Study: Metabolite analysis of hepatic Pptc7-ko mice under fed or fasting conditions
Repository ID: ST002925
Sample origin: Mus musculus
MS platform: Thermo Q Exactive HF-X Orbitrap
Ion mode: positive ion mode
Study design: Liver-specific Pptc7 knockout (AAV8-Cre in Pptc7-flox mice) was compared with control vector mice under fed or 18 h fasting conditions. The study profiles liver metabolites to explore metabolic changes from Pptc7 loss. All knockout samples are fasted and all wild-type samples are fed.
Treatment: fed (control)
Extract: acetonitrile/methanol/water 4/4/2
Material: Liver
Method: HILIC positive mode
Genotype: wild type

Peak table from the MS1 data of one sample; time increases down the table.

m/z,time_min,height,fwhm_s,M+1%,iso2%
298.0963,10.96,2.8e6,5,12,-
101.0713,10.96,1.2e6,13,-,-
250.0922,10.96,4.8e5,8,-,-
168.0765,10.96,3.8e5,12,-,-
148.0965,10.97,1.9e6,8,9,-
347.1555,10.97,1.5e6,4,-,-
74.0970,10.97,1.4e6,17,-,-
145.0606,10.97,1.4e6,5,-,-
260.0526,10.97,8.0e5,5,-,-
392.1480,10.97,5.8e5,5,-,-
351.0586,10.97,5.5e5,3,-,-
348.4896,10.97,4.7e5,5,-,-
261.1439,10.97,4.1e5,6,-,-
347.6449,10.97,3.8e5,5,-,-
229.1180,10.97,3.6e5,14,-,-
233.1493,10.97,3.3e5,6,-,-
130.0862,10.98,1.8e6,6,8,-
559.1574,10.98,1.2e6,4,22,-
242.1147,10.98,1.1e6,5,9,-
335.0730,10.98,9.4e5,5,-,-
504.0240,10.98,8.6e5,5,23,-
318.2997,10.98,2.9e5,61,-,-
247.0934,10.99,2.7e6,5,-,-
234.1332,10.99,2.6e6,5,10,-
637.1344,10.99,5.0e5,5,-,-
117.0660,11.00,3.4e6,11,-,-
266.0879,11.00,2.3e6,5,13,-
401.2136,11.00,2.2e6,9,22,-
258.1086,11.00,1.7e6,4,8,-
289.1501,11.00,1.2e6,4,12,-
717.1143,11.00,1.2e6,4,22,-
274.2735,11.00,9.1e5,21,19,-
323.1441,11.00,7.1e5,4,-,-
190.1070,11.00,6.9e5,6,-,-
230.2475,11.00,6.3e5,17,20,-
274.1041,11.00,6.2e5,5,-,-
380.1545,11.00,6.0e5,7,-,-
351.0958,11.00,5.9e5,4,-,-
120.0476,11.00,5.3e5,8,-,-
689.0642,11.00,5.0e5,5,-,-
288.2891,11.00,4.9e5,64,-,-
386.0258,11.00,4.9e5,5,-,-
305.1449,11.00,3.4e5,5,-,-
243.1448,11.01,2.2e6,4,13,-
157.0606,11.01,1.8e6,9,8,-
118.1227,11.01,7.3e5,25,-,-
245.1240,11.01,5.9e5,4,-,-
146.0811,11.01,5.8e5,17,-,-
448.0290,11.01,5.1e5,5,-,-
137.0587,11.01,5.0e5,7,-,-
107.0494,11.01,4.0e5,4,-,-
405.1430,11.01,4.0e5,5,-,-
375.0935,11.01,3.9e5,4,-,-
392.0331,11.01,3.6e5,5,-,-
264.1008,11.01,3.5e5,4,-,-
473.2640,11.01,3.5e5,15,42,-
321.1397,11.01,3.4e5,4,-,-
258.1330,11.01,3.2e5,6,-,-
204.0977,11.01,3.2e5,5,-,-
189.1595,11.01,3.0e5,12,-,-
164.0561,11.01,2.9e5,8,-,-
100.0873,11.02,3.4e6,11,-,-
231.0682,11.02,1.1e6,4,9,-
219.1335,11.02,4.7e5,5,-,-
196.0966,11.02,3.7e5,6,-,-
106.0865,11.03,2.8e6,18,6,-
124.0869,11.03,1.7e6,19,-,-
262.1281,11.03,1.4e6,6,12,-
133.0317,11.03,7.9e5,4,-,-
150.0582,11.03,7.6e5,4,-,-
355.1212,11.03,5.2e5,3,-,-
120.0808,11.03,4.4e5,12,-,-
144.0766,11.03,3.6e5,4,-,-
164.0915,11.04,1.4e6,6,-,-
360.2009,11.04,1.0e6,5,22,-
266.1229,11.04,5.2e5,6,-,-
268.1287,11.04,4.3e5,4,-,-
416.1543,11.04,4.2e5,11,20,-
177.0876,11.04,3.5e5,6,-,-
250.1281,11.04,3.5e5,4,-,-
213.1230,11.04,3.5e5,13,-,-
198.0483,11.04,3.4e5,4,-,-
389.1773,11.04,3.3e5,4,-,-
328.1110,11.04,3.0e5,4,-,-
229.1543,11.04,2.8e5,27,-,-
177.0634,11.05,1.1e6,3,-,-
708.5107,11.05,8.4e5,6,50,11
146.9801,11.05,7.5e5,6,-,-
158.0557,11.05,5.1e5,3,-,-
263.1597,11.05,4.9e5,5,-,-
460.2685,11.05,4.8e5,10,37,-
345.1053,11.05,4.1e5,4,-,-
750.5209,11.05,3.8e5,7,49,-
144.9820,11.06,1.4e6,7,-,-
178.1070,11.06,8.4e5,12,-,-
186.0870,11.06,6.3e5,4,-,-
227.1022,11.06,3.0e5,9,-,-
112.0507,11.07,2.6e6,3,-,-
155.0812,11.07,4.2e5,5,-,-
332.1446,11.08,3.3e6,3,-,-
347.1554,11.08,3.1e6,4,12,-
631.1487,11.08,3.1e6,4,24,7
288.2527,11.08,8.6e5,13,-,-
653.1307,11.08,7.9e5,3,33,-
346.0402,11.08,5.9e5,3,-,-
273.0841,11.08,4.7e5,4,-,-
183.9648,11.08,4.6e5,4,-,-
319.1134,11.08,4.1e5,2,-,-
240.0529,11.08,4.0e5,3,-,-
190.0820,11.08,3.8e5,4,-,-
288.1436,11.08,3.5e5,5,-,-
98.0604,11.08,3.5e6,3,6,-
185.0918,11.08,1.0e6,4,-,-
538.0829,11.08,7.1e5,3,15,-
382.1519,11.08,7.0e5,4,16,-
824.5215,11.08,6.7e5,3,59,-
184.0578,11.08,5.5e5,4,-,-
412.1625,11.08,4.6e5,4,-,-
680.4791,11.08,4.5e5,48,-,-
722.5085,11.08,4.2e5,17,-,-
318.1290,11.08,3.9e5,3,-,-
361.1961,11.08,3.7e5,3,-,-
739.5244,11.08,3.6e5,6,-,-
142.9384,11.08,3.1e5,5,-,-
163.0729,11.08,3.0e5,5,-,-
274.1280,11.08,2.8e5,5,-,-
752.4999,11.09,1.7e6,5,47,11
113.0711,11.09,1.2e6,6,-,-
70.0657,11.09,6.4e5,6,-,-
168.0319,11.09,3.1e5,4,-,-
74.0970,11.11,1.5e6,7,-,-
72.0450,11.11,9.5e5,4,-,-
216.0627,11.11,3.7e5,5,-,-
190.1435,11.11,3.5e5,5,-,-
236.1489,11.11,3.2e5,4,-,-
198.0845,11.12,1.8e6,3,-,-
151.1439,11.12,6.0e5,4,-,-
738.5207,11.12,5.0e5,9,-,-
504.2584,11.12,4.0e5,4,-,-
110.0715,11.13,3.3e6,5,5,-
721.5057,11.13,9.7e5,16,-,-
116.1071,11.13,5.6e5,22,-,-
303.1544,11.13,5.4e5,4,-,-
227.0644,11.13,3.5e5,7,-,-
559.0944,11.13,3.0e5,5,-,-
111.0555,11.14,1.0e6,9,-,-
276.1186,11.14,5.6e5,5,13,-
250.1102,11.14,4.7e5,4,-,-
203.1022,11.15,2.7e6,4,8,-
173.0918,11.15,1.3e6,6,-,-
142.0497,11.15,3.1e5,4,-,-
444.0308,11.16,1.4e6,4,8,-
590.0884,11.16,6.2e5,4,-,-
369.0064,11.16,5.3e5,4,-,-
282.0822,11.16,2.9e5,4,-,-
649.0780,11.17,3.5e6,3,23,-
97.0287,11.17,2.3e6,6,8,-
347.0243,11.17,1.6e6,4,-,-
671.0598,11.17,1.4e6,3,27,-
134.0810,11.17,1.1e6,6,-,-
191.0659,11.17,4.7e5,7,-,-
693.0408,11.17,3.3e5,3,-,-
973.1123,11.17,3.0e5,3,-,-
244.0940,11.18,1.1e6,5,-,-
271.1647,11.18,6.1e5,4,-,-
306.1290,11.18,4.7e5,5,-,-
342.0691,11.18,4.2e5,4,-,-
128.0705,11.19,3.5e6,5,8,-
304.1385,11.19,2.6e6,5,15,-
119.0833,11.19,2.0e6,5,-,-
80.0500,11.19,1.3e6,5,-,-
69.0341,11.19,9.7e5,5,-,-
118.4008,11.19,7.5e5,3,-,-
729.0445,11.19,7.0e5,3,-,-
532.2897,11.19,5.8e5,4,-,-
905.0759,11.19,5.5e5,3,-,-
141.1019,11.19,5.0e5,5,-,-
927.0572,11.19,4.5e5,3,-,-
198.0887,11.19,3.9e5,5,-,-
135.0474,11.19,3.0e5,4,-,-
221.0341,11.19,2.9e5,4,-,-
101.0730,11.19,2.9e5,4,-,-
117.7721,11.20,5.3e5,3,-,-
196.0634,11.20,3.7e5,5,-,-
603.0229,11.21,3.0e6,4,20,-
233.1492,11.21,2.6e6,6,11,-
422.0352,11.21,2.0e6,4,-,-
618.9939,11.21,3.5e5,4,-,-
118.4025,11.21,3.4e5,3,-,-
332.1697,11.22,3.6e6,5,18,-
581.0405,11.22,9.2e5,4,22,-
625.0047,11.22,4.4e5,3,-,-
176.1279,11.22,3.3e5,6,-,-
220.0812,11.23,3.9e5,12,-,-
97.0764,11.23,3.6e5,29,-,-
156.1015,11.23,3.0e5,2,-,-
129.1022,11.24,6.2e5,27,-,-
84.0812,11.24,5.6e5,4,-,-
162.6182,11.25,1.9e6,5,-,-
161.6082,11.25,1.8e6,3,-,-
855.0645,11.25,1.7e6,3,20,-
85.0288,11.25,6.9e5,7,-,-
877.0464,11.25,5.6e5,3,-,-
76.0398,11.25,5.2e5,16,-,-
472.0001,11.25,3.9e5,3,-,-
102.0916,11.26,2.7e6,7,-,-
103.0392,11.26,2.4e6,7,-,-
175.1074,11.26,2.1e6,5,-,-
184.0942,11.26,1.3e6,5,-,-
240.0894,11.26,6.6e5,7,-,-
465.9916,11.26,4.4e5,4,-,-
776.0820,11.27,6.5e5,3,-,-
161.0646,11.27,4.8e5,6,-,-
358.1125,11.27,3.7e5,4,-,-
161.6091,11.30,9.9e5,4,-,-
371.0355,11.30,9.0e5,4,-,-
262.1028,11.30,7.4e5,5,-,-
276.1435,11.30,7.0e5,7,-,-
521.0671,11.30,6.5e5,3,-,-
302.1592,11.30,6.3e5,8,-,-
244.1287,11.30,5.6e5,6,-,-
622.0309,11.30,4.9e5,4,-,-
180.0866,11.30,4.8e5,4,-,-
543.0486,11.30,3.0e5,2,-,-
345.0339,11.31,2.3e6,3,-,-
388.9976,11.31,4.6e5,4,-,-
98.9845,11.32,3.6e6,4,-,-
195.0026,11.32,2.7e6,4,-,-
192.0498,11.32,1.7e6,4,-,-
288.2528,11.32,7.9e5,5,-,-
270.1095,11.32,7.9e5,4,-,-
190.0472,11.32,6.7e5,4,-,-
367.0156,11.32,6.5e5,2,-,-
162.6212,11.32,6.3e5,6,-,-
332.1562,11.32,5.9e5,4,-,-
250.9979,11.32,5.5e5,3,-,-
214.0471,11.32,4.3e5,4,-,-
312.1434,11.32,3.7e5,5,-,-
746.0970,11.33,2.0e6,4,25,-
216.9844,11.33,5.6e5,5,-,-
259.1647,11.33,4.8e5,4,-,-
208.0635,11.33,3.4e5,2,-,-
247.0934,11.34,1.8e6,6,-,-
302.0629,11.34,1.3e6,4,-,-
284.0525,11.34,1.2e6,6,-,-
309.1287,11.34,8.8e5,4,-,-
344.1332,11.34,8.6e5,3,16,-
708.5108,11.34,5.4e5,20,66,-
350.1801,11.34,4.7e5,4,-,-
324.0448,11.34,4.4e5,3,-,-
229.1179,11.34,3.3e5,5,-,-
201.1231,11.34,3.1e5,6,-,-
392.1473,11.34,2.9e5,7,-,-
750.5188,11.34,2.9e5,4,42,-
282.1000,11.35,1.2e6,4,-,-
766.5158,11.35,9.4e5,4,55,20
80.0500,11.35,7.6e5,5,-,-
184.0900,11.35,4.0e5,7,-,-
303.1542,11.35,3.8e5,4,-,-
105.0742,11.36,3.0e6,4,3,-
128.0705,11.36,2.4e6,4,8,-
606.0836,11.36,1.9e6,4,23,-
444.0308,11.36,1.5e6,4,-,-
69.0341,11.36,1.3e6,4,-,-
127.0865,11.36,5.9e5,4,-,-
186.0870,11.36,3.9e5,4,-,-
318.1539,11.36,3.6e5,4,-,-
68.0501,11.36,3.5e5,4,-,-
518.2738,11.36,3.1e5,4,-,-
628.0654,11.36,2.9e5,4,-,-
320.1697,11.37,2.9e6,5,13,-
198.0522,11.37,2.1e6,4,-,-
721.5058,11.37,9.9e5,19,49,14
234.0967,11.37,8.3e5,4,-,-
172.0712,11.37,7.4e5,4,-,-
431.1184,11.37,6.3e5,3,-,-
405.0087,11.37,5.8e5,5,-,-
254.0184,11.37,3.4e5,4,-,-
643.0909,11.37,3.3e5,4,-,-
152.0704,11.38,2.8e6,5,8,-
252.1073,11.38,2.1e6,4,10,-
124.0869,11.38,1.2e6,14,-,-
289.1475,11.38,4.9e5,6,-,-
274.1865,11.38,4.7e5,3,-,-
260.0264,11.38,3.8e5,4,-,-
422.0354,11.38,3.8e5,4,-,-
367.0654,11.38,3.6e5,40,-,-
178.1072,11.38,3.5e5,7,-,-
116.0707,11.39,1.3e6,7,5,-
146.0922,11.39,1.1e6,20,-,-
276.1551,11.39,9.3e5,5,14,-
148.0966,11.39,8.3e5,6,-,-
130.1590,11.39,5.2e5,65,-,-
306.0749,11.40,1.3e6,5,12,-
236.0948,11.40,6.6e5,4,-,-
328.0561,11.40,2.9e5,3,-,-
288.1437,11.41,3.7e6,6,-,-
291.3737,11.41,9.0e5,4,-,-
225.2070,11.41,8.8e5,17,-,-
288.9526,11.41,8.7e5,4,-,-
655.1688,11.41,6.5e5,4,28,-
258.1097,11.42,1.8e6,7,13,-
231.0861,11.42,5.9e5,6,-,-
340.0798,11.42,3.6e5,4,-,-
290.4802,11.43,9.2e5,5,14,-
302.2320,11.43,6.3e5,6,15,-
213.0755,11.43,4.1e5,5,-,-
289.8450,11.43,3.0e5,5,-,-
205.0527,11.44,1.7e6,5,8,-
376.1961,11.44,1.1e6,6,-,-
368.1362,11.44,7.6e5,7,18,-
289.8348,11.44,6.5e5,4,-,-
111.0442,11.44,3.5e5,6,-,-
74.0970,11.45,1.8e6,44,-,-
145.0494,11.45,8.6e5,4,-,-
85.0288,11.45,8.2e5,4,-,-
266.1232,11.45,6.5e5,6,-,-
140.0016,11.45,4.3e5,17,-,-
207.0873,11.45,3.3e5,7,-,-
165.0507,11.46,2.2e6,11,11,19
144.9820,11.46,1.6e6,15,-,-
529.9870,11.46,1.3e6,8,12,-
118.1227,11.46,7.9e5,35,-,-
304.1383,11.46,7.3e5,4,16,42
206.0772,11.46,5.4e5,9,-,-
570.9982,11.46,5.4e5,8,39,21
69.0453,11.47,5.1e5,25,-,-
249.0714,11.47,4.0e5,7,-,-
337.1236,11.47,3.2e5,4,-,-
100.0873,11.48,3.7e6,17,6,-
111.0555,11.48,1.3e6,19,-,-
157.0606,11.48,4.4e5,14,-,-
176.1279,11.48,3.2e5,5,-,-
114.0915,11.49,2.8e6,4,6,-
106.0865,11.49,2.5e6,19,-,-
112.0507,11.49,1.2e6,4,-,-
120.0476,11.49,8.8e5,9,-,-
101.0713,11.49,8.6e5,12,-,-
95.0608,11.49,4.4e5,18,-,-
219.0973,11.49,3.4e5,4,-,-
447.0670,11.50,3.6e6,4,12,3
324.0586,11.50,2.5e6,5,-,-
170.0811,11.50,7.5e5,4,10,-
108.0559,11.50,7.2e5,15,-,-
346.0404,11.50,5.9e5,5,-,-
366.1576,11.50,5.6e5,4,-,-
188.0915,11.50,5.3e5,5,-,-
238.0740,11.50,3.4e5,5,-,-
469.0494,11.50,3.0e5,4,-,-
132.0655,11.51,2.2e6,5,6,-
86.0605,11.51,7.4e5,7,-,-
114.0551,11.51,7.2e5,5,-,-
157.0741,11.51,5.7e5,9,-,-
314.1228,11.52,2.7e6,4,14,-
109.0286,11.52,1.8e6,4,7,-
283.0184,11.52,1.0e6,4,-,-
104.9926,11.52,8.8e5,13,-,-
101.0713,11.52,7.6e5,9,-,-
243.0260,11.52,7.5e5,5,-,-
220.0635,11.52,6.7e5,5,-,-
120.0808,11.52,4.7e5,16,-,-
129.1022,11.52,4.5e5,25,-,-
305.0006,11.52,4.0e5,5,-,-
289.1503,11.52,3.6e5,5,-,-
230.2476,11.53,5.7e5,34,-,-
160.1330,11.53,4.2e5,9,-,-
222.0046,11.53,3.3e5,14,-,-
685.4340,11.53,2.9e5,13,45,-
172.0714,11.55,2.2e6,6,7,-
146.9801,11.55,7.0e5,16,-,-
276.4404,11.55,4.5e5,2,-,-
473.2640,11.55,3.4e5,9,-,-
105.0426,11.56,2.3e6,18,5,-
313.0287,11.56,1.4e6,4,-,-
252.1437,11.56,1.3e6,5,14,-
335.0109,11.56,3.7e5,3,-,-
292.1137,11.56,3.2e5,3,-,-
305.3028,11.56,3.1e5,67,-,-
237.0155,11.57,2.7e6,4,8,-
134.1175,11.57,1.4e6,15,-,-
273.0365,11.57,1.2e6,4,-,-
140.9945,11.57,6.4e5,4,-,-
217.0705,11.57,5.3e5,5,-,-
255.0263,11.57,3.2e5,4,-,-
292.1384,11.58,8.1e5,6,18,-
354.1205,11.58,3.8e5,5,-,-
113.1075,11.58,3.3e5,18,-,-
244.2631,11.58,3.0e5,24,-,-
220.1177,11.59,7.9e5,4,10,-
276.4418,11.59,6.7e5,3,-,-
277.2710,11.59,5.0e5,4,-,-
275.0221,11.59,4.9e5,4,-,-
111.0919,11.59,4.8e5,69,-,-
85.0288,11.59,4.5e5,5,-,-
275.8425,11.59,3.8e5,3,-,-
204.0864,11.59,2.9e5,11,-,-
424.1012,11.60,2.9e6,4,20,-
132.0767,11.60,2.0e6,7,4,-
112.0507,11.60,1.9e6,4,-,-
142.0861,11.60,6.6e5,4,-,-
